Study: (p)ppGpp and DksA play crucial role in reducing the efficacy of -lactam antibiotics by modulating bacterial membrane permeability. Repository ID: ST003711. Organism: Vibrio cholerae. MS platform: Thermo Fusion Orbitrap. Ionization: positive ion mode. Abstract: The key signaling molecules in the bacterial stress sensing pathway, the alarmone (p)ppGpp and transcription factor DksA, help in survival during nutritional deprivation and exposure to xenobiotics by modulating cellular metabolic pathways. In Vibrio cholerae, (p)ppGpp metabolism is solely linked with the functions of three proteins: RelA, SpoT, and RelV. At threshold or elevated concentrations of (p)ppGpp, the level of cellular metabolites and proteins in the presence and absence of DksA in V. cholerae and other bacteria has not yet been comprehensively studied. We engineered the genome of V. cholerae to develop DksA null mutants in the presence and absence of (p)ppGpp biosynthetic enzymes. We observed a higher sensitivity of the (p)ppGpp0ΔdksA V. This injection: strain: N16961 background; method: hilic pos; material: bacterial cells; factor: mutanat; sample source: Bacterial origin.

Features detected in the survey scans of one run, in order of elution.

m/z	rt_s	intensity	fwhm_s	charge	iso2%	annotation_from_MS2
393.2861	11	2.4e5	9	1	-
492.3241	52	1.4e6	7	1	5
545.3506	52	1.1e6	5	1	-
532.3541	52	5.3e5	5	-	-
475.2974	52	4.4e5	7	1	-	C28H44O4P+
525.2532	52	3.5e5	5	-	-
534.3536	52	1.3e5	5	-	-
663.4539	52	6.9e4	7	1	-
504.3241	54	3.3e6	7	1	5
488.3254	54	4.8e5	7	1	-
444.2991	54	3.9e5	7	1	-
364.3422	54	3.4e5	7	1	-
336.3109	54	2.1e5	7	1	-
487.2974	54	2.1e5	7	1	-
408.3685	54	2.0e5	7	-	-
416.2678	54	1.9e5	5	-	-
460.2940	54	1.9e5	5	-	-
452.3948	54	1.5e5	5	1	-
496.4210	54	1.3e5	5	-	-
380.3372	54	1.1e5	5	-	-
576.3778	54	1.0e5	5	-	-
708.5171	54	8.7e4	7	-	-
775.5611	54	7.0e4	5	-	-
792.5747	56	5.4e5	7	1	10	PG 36:2, C42H79O10P [M+NH4]+
759.4573	56	4.1e5	11	1	8
778.5594	56	1.6e5	7	-	-
603.5349	56	1.4e5	7	1	-
732.5181	56	8.6e4	7	-	-
738.5280	58	1.4e7	9	1	10	PG 32:1, C38H73O10P [M+NH4]+
549.4880	58	7.7e6	9	1	8	C35H65O4+
764.5436	58	7.5e6	7	1	18	PG 34:2, C40H75O10P [M+NH4]+
736.5126	58	3.6e6	9	1	-	PG 32:2, C38H71O10P [M+NH4]+
575.5035	58	2.5e6	9	1	4
721.5016	58	1.1e6	7	1	10	C38H73O10P [M+H]+
747.5165	58	5.2e5	7	1	10	C40H76O10P+
577.5191	58	4.0e5	9	1	9
719.4857	58	2.4e5	9	1	-
695.4862	58	1.8e5	7	-	-
779.5548	58	1.3e5	7	1	-	C40H80N2O10P+
805.5703	58	6.9e4	7	1	-
712.5124	59	2.3e6	9	1	8
547.4722	59	1.6e6	9	1	-	C35H63O4+
523.4723	59	1.6e6	7	1	7	C33H63O4+
710.4966	59	8.9e5	7	1	-	PG 30:1, C36H69O10P [M+NH4]+
521.4566	59	5.1e5	7	1	-	C33H61O4+
684.4809	59	1.3e5	7	1	-	PG 28:0, C34H67O10P [M+NH4]+
680.4802	59	1.2e5	7	-	-
495.4409	59	9.1e4	7	1	-
757.4420	59	9.1e4	12	1	-
315.2531	61	3.3e5	5	-	-
332.2796	61	9.7e4	7	-	-
485.2897	63	7.3e5	9	1	-
543.3428	63	2.6e5	5	1	-
594.5822	63	1.1e5	9	1	-
512.5038	65	5.6e6	9	1	6	C32H66NO3+
540.5350	65	3.6e6	9	1	6	C34H70NO3+
751.5113	65	2.7e6	7	1	13
502.3163	65	2.3e6	9	1	-	C29H44NO6+
484.4724	65	2.3e6	7	1	5	C30H62NO3+
456.4411	65	1.3e6	7	1	-	C28H58NO3+
568.5662	65	1.2e6	7	1	9	C36H74NO3+
452.3945	65	1.0e6	5	1	-
408.3682	65	6.8e5	7	1	-
523.2455	65	6.4e5	7	1	-
392.2548	65	4.6e5	7	-	-
409.2808	65	3.8e5	9	1	-
364.3421	65	3.6e5	7	1	-
336.3108	65	3.3e5	7	-	-
393.1895	65	2.7e5	7	-	-
427.2466	65	2.1e5	9	1	49
326.3055	65	2.1e5	5	-	-
428.4096	65	1.9e5	7	-	-
556.5300	65	1.7e5	7	-	-
407.3013	65	1.3e5	7	-	-
510.4152	65	1.2e5	7	1	-
477.3432	65	1.2e5	7	-	-
445.6360	65	1.1e5	7	3	-
441.7883	65	9.5e4	9	-	-
328.3213	65	8.0e4	7	-	-
393.2861	66	1.7e8	7	1	3
376.2598	66	3.6e7	7	1	2	C21H34N3O3+
768.5382	66	2.8e7	7	1	11
432.2382	66	2.6e7	7	1	3
415.2116	66	1.6e7	7	1	4
414.2154	66	5.3e6	9	1	82
789.4672	66	2.8e6	7	1	10
434.3125	66	1.9e6	9	1	4	C23H40N5O3+
846.4419	66	1.8e6	5	1	-
540.4469	66	1.1e6	7	1	-	C28H62NO8+
496.4207	66	1.1e6	7	1	-
424.3633	66	9.5e5	7	1	-
421.3172	66	8.7e5	9	1	5
584.4731	66	8.5e5	7	1	-
468.3895	66	8.2e5	7	-	-
628.4993	66	7.0e5	5	1	-	C32H70NO10+
380.3370	66	6.7e5	7	1	-
512.4157	66	5.6e5	11	1	-
828.4193	66	4.6e5	5	-	-
672.5254	66	4.4e5	5	1	-
596.5977	66	3.7e5	9	1	9
